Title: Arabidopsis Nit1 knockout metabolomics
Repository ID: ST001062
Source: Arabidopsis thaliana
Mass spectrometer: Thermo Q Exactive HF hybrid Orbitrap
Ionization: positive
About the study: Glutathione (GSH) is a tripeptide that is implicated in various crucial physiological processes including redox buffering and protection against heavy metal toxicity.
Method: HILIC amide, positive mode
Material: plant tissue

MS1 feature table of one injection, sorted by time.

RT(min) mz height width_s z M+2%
10.09 147.163 5.7e6 28 1 -
10.09 72.081 5.2e6 4 1 -
10.09 84.081 1.9e6 9 - -
10.09 248.197 1.1e6 9 - -
10.09 635.129 6.2e6 2 1 23
10.09 175.119 6.0e6 3 - -
10.09 275.208 3.6e6 4 1 -
10.09 147.076 2.6e6 7 - -
10.09 156.077 2.5e6 4 - -
10.09 218.187 2.4e6 3 1 -
10.09 319.067 2.4e6 2 2 -
10.09 261.192 2.1e6 3 1 -
10.09 329.053 1.6e6 3 2 -
10.10 308.082 5.5e6 2 2 -
10.10 130.050 5.1e6 3 - -
10.10 68.127 1.7e6 2 - -
10.11 865.304 1.6e6 3 - -
10.12 128.019 9.7e6 3 - -
10.12 757.017 1.2e6 2 - -
10.12 757.141 1.1e6 3 - -
10.12 291.076 1.6e6 2 - -
10.12 865.161 1.4e6 2 - -
10.12 865.017 1.1e6 3 - -
10.13 278.573 5.8e6 3 2 -
10.13 556.138 3.7e6 3 1 8
10.14 123.055 4.2e6 3 1 -
10.14 808.797 3.0e6 3 - -
10.14 718.821 2.8e6 3 3 -
10.14 744.084 2.3e6 3 1 -
10.14 808.422 1.7e6 2 2 -
10.14 116.071 3.4e6 7 - -
10.14 808.672 2.9e6 3 - -
10.14 808.547 2.5e6 3 2 -
10.14 718.932 2.5e6 3 - -
10.14 718.709 1.7e6 3 3 -
10.14 719.266 1.4e6 2 - -
10.15 112.112 9.0e6 5 - -
10.16 88.076 5.5e6 5 - -
10.17 234.181 4.1e6 4 1 -
10.19 88.076 6.4e6 4 - -
10.19 278.208 2.2e6 16 1 -
10.19 112.112 9.0e6 2 - -
10.20 110.009 8.4e6 4 - -
10.20 128.019 6.5e6 6 - -
10.22 100.076 7.8e6 4 - -
10.22 536.183 2.2e6 2 1 -
10.24 128.019 4.2e6 2 - -
10.25 84.045 2.4e6 4 - -
10.27 118.086 2.6e6 10 - -
10.27 110.009 4.5e6 6 - -
10.27 116.071 3.0e6 7 - -
10.29 88.076 6.5e6 4 1 -
10.31 143.997 7.7e6 3 - -
10.31 214.918 3.3e6 3 - -
10.31 90.526 1.9e6 5 - -
10.31 232.928 1.8e6 4 - -
10.31 273.955 1.7e6 5 - -
10.31 99.531 1.3e6 3 - -
10.31 129.979 1.1e6 5 - -
10.32 100.076 7.8e6 4 - -
10.32 255.944 4.3e6 3 1 -
10.32 185.024 2.1e6 6 - -
10.32 296.971 1.3e6 3 - -
10.32 208.040 1.2e6 3 - -
10.33 102.055 2.1e6 9 - -
10.33 830.675 1.1e6 7 - -
10.34 830.926 1.3e6 3 - -
10.36 831.176 1.1e6 3 - -
10.40 123.055 3.3e6 4 - -
10.41 203.223 4.2e6 12 - -
10.41 116.071 2.3e6 6 1 -
10.43 112.112 7.2e6 13 - -
10.43 118.086 2.4e6 9 - -
10.43 100.076 7.6e6 3 - -
10.44 112.112 6.6e6 1 - -
10.45 123.055 3.3e6 7 - -
10.46 74.097 1.6e6 6 - -
10.47 116.071 2.4e6 5 - -
10.47 102.055 2.1e6 5 - -
10.50 130.050 4.8e6 12 - -
10.52 437.070 2.1e6 2 - -
10.53 88.076 6.9e6 13 - -
10.53 84.045 2.4e6 15 - -
10.54 130.050 4.4e6 4 - -
10.55 123.055 3.3e6 9 - -
10.55 102.055 2.2e6 9 - -
10.60 84.960 3.5e6 5 - -
10.61 88.076 7.0e6 8 - -
10.61 84.045 2.5e6 9 - -
10.61 118.065 1.8e6 26 - -
10.61 98.060 1.2e6 59 - -
10.64 163.133 2.4e6 132 - -
10.64 100.076 8.1e6 20 - -
10.64 112.112 4.9e6 18 - -
10.66 74.097 1.8e6 5 1 -
10.70 130.050 5.2e6 7 - -
10.70 72.081 2.7e6 3 - -
10.70 146.158 1.6e6 12 - -
10.70 146.159 1.4e6 6 - -
10.74 84.960 2.6e6 4 - -
10.74 118.065 1.7e6 9 - -
10.75 125.986 5.6e6 13 - -
10.76 72.081 2.3e6 7 - -
10.76 132.048 1.8e6 9 - -
10.80 123.055 2.9e6 6 - -
10.80 118.087 2.8e6 3 - -
10.81 102.055 1.9e6 4 - -
10.83 130.050 4.7e6 11 - -
10.83 72.081 2.5e6 2 - -
10.85 84.045 2.6e6 6 1 -
10.85 116.071 2.9e6 15 - -
10.85 123.055 2.7e6 10 1 -
10.87 88.076 7.5e6 10 - -
10.87 102.055 2.1e6 4 - -
10.87 72.081 2.4e6 2 - -
10.90 130.050 5.6e6 8 1 -
10.90 72.081 2.6e6 7 - -
10.90 84.045 2.5e6 12 - -
10.90 74.097 1.9e6 12 - -
10.91 118.086 3.2e6 11 1 -
10.92 100.076 8.7e6 8 - -
10.94 102.055 2.1e6 4 1 -
10.95 88.076 7.7e6 4 - -
10.97 112.112 3.9e6 11 - -
10.98 125.986 3.7e6 4 - -
10.98 118.065 1.9e6 6 - -
11.01 100.076 8.0e6 6 - -
11.01 88.076 7.8e6 4 - -
11.03 123.055 2.6e6 6 - -
11.05 88.076 7.8e6 2 - -
11.05 116.071 2.6e6 4 - -
11.05 72.081 2.0e6 18 - -
11.05 61.040 1.6e6 67 - -
11.07 102.055 2.0e6 2 - -
11.11 88.076 8.2e6 8 - -
11.11 118.086 3.4e6 6 - -
11.11 112.112 3.2e6 8 - -
11.11 116.071 2.6e6 4 - -
11.11 123.055 2.5e6 6 - -
11.11 102.055 2.1e6 4 - -
11.11 74.097 1.9e6 8 - -
11.13 100.076 8.2e6 24 - -
11.14 163.133 2.5e6 33 - -
11.15 130.050 5.1e6 21 - -
11.17 177.087 3.8e6 23 1 -
11.17 118.086 3.2e6 5 - -
11.17 116.071 2.9e6 5 - -
11.17 123.055 2.6e6 4 - -
11.17 175.119 2.1e6 51 - -
11.17 147.076 2.0e6 78 - -
11.17 74.097 1.6e6 3 1 -
11.20 102.055 2.1e6 4 - -
11.24 102.055 2.1e6 4 - -
11.24 116.071 2.6e6 3 - -
11.25 74.097 1.8e6 3 - -
11.27 125.986 2.4e6 9 - -
11.27 112.112 1.9e6 5 - -
11.27 118.086 3.3e6 9 - -
11.28 123.055 2.3e6 8 - -
11.31 88.076 8.1e6 6 - -
11.31 74.097 1.7e6 3 - -
11.34 116.071 2.6e6 6 - -
11.34 102.055 2.5e6 19 - -
11.38 132.048 2.1e6 26 1 -
11.38 123.055 2.1e6 6 - -
11.38 125.986 1.9e6 4 - -
11.38 118.065 1.7e6 2 - -
11.38 61.040 1.7e6 6 - -
11.41 88.076 8.8e6 6 - -
11.41 84.045 2.5e6 5 - -
11.41 116.071 2.3e6 13 - -
11.41 118.065 1.6e6 3 - -
11.44 98.060 1.1e6 10 - -
11.46 74.097 1.5e6 4 1 -
11.47 88.076 8.2e6 4 - -
11.47 130.050 6.7e6 7 - -
11.47 129.139 4.2e6 10 - -
11.47 118.086 3.5e6 4 - -
11.47 125.986 2.2e6 3 - -
11.49 88.076 9.0e6 2 - -
11.49 118.086 3.6e6 3 - -
11.49 123.055 2.3e6 12 - -
11.49 118.065 1.7e6 5 - -
11.49 125.986 1.6e6 3 - -
11.50 84.045 2.7e6 6 - -
11.54 141.000 2.3e6 87 - -
11.54 163.133 2.5e6 7 - -
11.54 259.148 1.3e6 44 - -
11.56 191.121 1.6e6 38 - -
11.58 118.065 1.6e6 12 - -
11.58 125.986 1.6e6 2 - -
11.61 88.076 9.1e6 14 - -
11.61 129.139 1.8e6 4 - -
11.62 118.086 3.2e6 4 - -
11.62 74.097 2.1e6 5 - -
11.67 61.040 2.0e6 19 - -
11.68 123.055 2.0e6 2 - -
11.68 125.986 1.5e6 12 - -
11.68 116.071 2.1e6 7 - -
11.68 74.097 1.7e6 6 - -
11.68 129.139 1.6e6 7 - -
11.69 130.050 4.8e6 35 - -
11.69 118.086 3.7e6 8 - -
11.72 141.001 2.2e6 14 - -
11.77 123.055 1.9e6 14 - -
11.77 116.071 1.7e6 3 - -
11.80 102.055 1.8e6 7 - -
11.80 118.065 1.7e6 7 - -
11.80 129.139 1.4e6 6 - -
11.83 163.133 2.5e6 17 - -
11.83 74.097 1.9e6 5 - -
11.84 61.040 2.0e6 9 - -
11.85 141.000 2.2e6 16 - -
11.86 158.027 6.8e6 105 - -
11.86 163.133 2.6e6 11 - -
11.88 102.055 1.5e6 5 - -
11.89 118.086 3.0e6 3 - -
11.91 118.086 3.0e6 2 - -
11.96 102.055 1.6e6 4 - -
11.96 129.139 1.4e6 5 - -
11.97 61.040 2.0e6 6 - -
11.99 118.086 3.3e6 4 - -
12.00 203.223 2.0e6 35 - -
12.01 118.086 3.5e6 6 - -
12.01 116.071 2.3e6 5 - -
12.01 74.097 2.0e6 2 1 -
12.01 123.055 1.7e6 8 - -
12.06 74.097 1.9e6 2 - -
12.07 163.133 2.6e6 4 - -
12.07 88.076 7.5e6 4 - -
12.11 88.076 7.5e6 2 - -
12.14 100.076 8.6e6 37 - -
12.14 130.050 3.8e6 3 - -
12.15 88.076 7.7e6 6 - -
12.16 116.071 2.3e6 3 - -
12.16 74.097 1.8e6 12 - -
12.17 118.086 3.3e6 10 - -
12.17 123.055 1.5e6 8 - -
12.17 102.055 1.5e6 11 - -
12.20 118.065 1.9e6 4 - -
12.21 163.133 2.4e6 10 - -
12.24 100.076 8.3e6 3 - -
12.24 88.076 7.7e6 6 - -
12.24 123.055 1.4e6 7 - -
12.27 100.076 8.6e6 24 1 -
12.27 118.086 2.9e6 3 - -
12.30 141.001 2.2e6 50 - -
12.30 74.097 1.8e6 5 - -
12.31 116.071 2.3e6 5 - -
12.31 61.040 2.0e6 11 - -
12.38 147.076 1.8e6 29 - -
12.40 118.065 2.0e6 21 - -
12.40 61.040 1.8e6 12 - -
12.41 118.086 3.1e6 4 - -
12.41 84.044 2.0e6 2 - -
12.41 123.055 1.5e6 8 - -
12.41 102.055 1.4e6 7 - -
12.46 84.045 1.5e6 3 - -
12.47 88.076 7.8e6 2 - -
12.47 116.071 2.8e6 9 - -
12.47 84.045 2.1e6 6 - -
12.53 163.133 2.5e6 12 - -
12.55 84.045 1.7e6 2 - -
12.57 88.076 6.8e6 4 - -
12.57 118.086 2.7e6 2 - -
12.59 84.045 1.5e6 3 - -
12.60 88.076 6.7e6 2 - -
12.61 74.097 1.7e6 2 - -
12.61 102.055 1.2e6 4 - -
12.62 61.040 1.6e6 6 - -
12.63 118.086 2.9e6 4 - -
12.63 116.071 2.7e6 3 - -
12.63 118.065 1.9e6 4 - -
12.63 74.097 1.7e6 3 - -
12.64 88.076 6.8e6 3 - -
12.64 147.076 2.7e6 16 - -
12.65 102.055 1.1e6 6 - -
12.70 163.133 2.4e6 3 - -
12.71 88.076 6.6e6 3 - -
12.71 146.165 4.4e6 16 - -
12.71 61.040 1.6e6 7 - -
12.75 88.076 6.6e6 2 - -
12.75 130.050 4.4e6 32 - -
12.75 84.045 1.8e6 7 - -
12.76 116.071 2.6e6 8 - -
12.76 74.097 1.7e6 6 - -
12.76 102.055 1.1e6 7 - -
12.79 118.065 1.9e6 10 - -
12.80 147.076 2.9e6 31 - -
12.80 118.086 2.6e6 9 - -
12.80 163.133 2.5e6 21 - -
12.82 116.071 2.5e6 5 - -
12.86 88.076 6.3e6 10 - -
12.86 61.040 1.6e6 2 - -
12.87 74.097 1.6e6 2 - -
12.87 123.055 1.2e6 10 - -
12.88 118.065 1.9e6 7 - -
12.88 84.045 1.8e6 6 - -
12.89 61.040 1.6e6 3 - -
12.90 100.076 8.6e6 26 - -
12.94 74.097 1.2e6 3 - -
12.96 118.086 2.3e6 5 - -
12.96 118.065 1.9e6 7 - -
12.97 88.076 6.4e6 6 - -
12.97 116.071 2.6e6 4 - -
12.97 146.081 1.2e6 42 - -
12.97 123.055 1.1e6 5 - -
13.00 116.071 2.4e6 3 - -
13.00 84.045 1.7e6 6 - -
13.00 61.040 1.5e6 4 - -
13.08 74.097 1.5e6 3 - -
13.09 116.071 2.5e6 4 - -
13.12 88.076 5.7e6 3 - -
13.12 116.071 2.6e6 5 - -
13.12 61.040 1.6e6 5 - -
13.14 100.076 8.5e6 5 - -
13.16 146.165 2.5e6 5 - -
13.16 118.086 2.0e6 4 - -
13.16 84.045 1.7e6 14 - -
13.21 61.040 1.6e6 6 - -
13.21 74.097 1.6e6 5 - -
13.22 141.001 2.0e6 83 - -
13.24 118.086 2.1e6 7 - -
13.24 147.077 2.1e6 25 - -
13.26 88.076 5.6e6 9 - -
13.26 116.071 2.3e6 8 - -
13.30 163.133 2.5e6 42 - -
13.30 61.040 1.6e6 6 - -
13.30 74.097 1.2e6 1 - -
13.34 88.076 5.4e6 8 - -
13.34 116.071 2.5e6 2 - -
13.35 61.040 1.5e6 2 - -
13.37 116.071 2.4e6 3 - -
13.38 84.045 1.6e6 9 - -
13.38 74.097 1.3e6 7 - -
13.39 61.040 1.6e6 7 - -
13.42 100.076 8.9e6 17 - -
13.44 88.076 5.3e6 3 - -
13.44 116.071 2.6e6 5 - -
13.44 84.045 1.6e6 2 - -
13.48 74.097 1.2e6 3 - -
13.52 88.076 5.1e6 8 - -
13.54 74.097 1.2e6 1 - -
13.56 61.040 1.5e6 6 - -
13.57 116.071 2.2e6 3 - -
13.57 74.097 1.3e6 4 1 -
13.60 100.076 9.0e6 8 - -
13.62 74.097 1.3e6 5 - -
13.63 88.076 4.8e6 3 - -
13.63 118.086 1.3e6 4 - -
13.66 116.071 2.2e6 6 - -
13.66 88.076 4.8e6 3 - -
13.71 88.076 4.8e6 4 - -
13.72 74.097 1.3e6 5 - -
13.73 116.071 2.1e6 4 - -
13.79 100.076 9.2e6 19 - -
13.79 61.040 1.3e6 2 - -
13.81 61.040 1.5e6 2 - -
13.82 118.065 2.1e6 48 - -
13.83 88.076 4.5e6 2 - -
13.83 74.097 1.3e6 4 - -
13.90 116.071 2.1e6 2 - -
13.90 74.097 1.2e6 2 - -
13.92 61.040 1.3e6 3 - -
13.96 61.040 1.3e6 4 - -
13.97 88.076 4.6e6 14 - -
13.97 74.097 1.4e6 7 - -
13.98 118.065 1.9e6 3 - -
14.01 118.065 2.1e6 2 - -
14.03 118.065 2.0e6 2 - -
14.04 116.071 2.2e6 9 - -
14.06 74.097 1.5e6 3 - -
14.09 118.065 2.1e6 4 - -
14.10 163.133 2.4e6 22 - -
14.14 61.040 1.3e6 11 - -
14.15 118.065 2.3e6 4 - -
14.15 74.097 1.6e6 6 - -
14.16 88.076 4.4e6 3 - -
14.20 116.071 2.0e6 4 - -
14.23 74.097 1.7e6 5 - -
14.23 84.045 1.1e6 5 - -
14.24 116.071 2.3e6 9 - -
14.24 118.065 2.3e6 6 - -
14.24 92.037 1.2e6 2 - -
14.25 88.076 4.6e6 5 - -
14.29 163.133 2.4e6 14 - -
14.29 74.097 1.6e6 2 - -
14.30 61.040 1.2e6 3 - -
14.31 88.076 4.7e6 3 - -
14.32 84.045 1.2e6 7 - -
14.33 61.040 1.2e6 11 - -
14.34 74.097 1.9e6 3 - -
14.35 100.076 9.7e6 12 - -
14.35 158.027 5.7e6 4 - -
14.36 88.076 4.7e6 2 - -
14.37 74.097 1.8e6 4 1 -
14.42 74.097 1.8e6 1 - -
14.44 88.076 4.5e6 5 - -
14.46 92.037 1.1e6 6 - -
14.49 118.065 1.7e6 2 - -
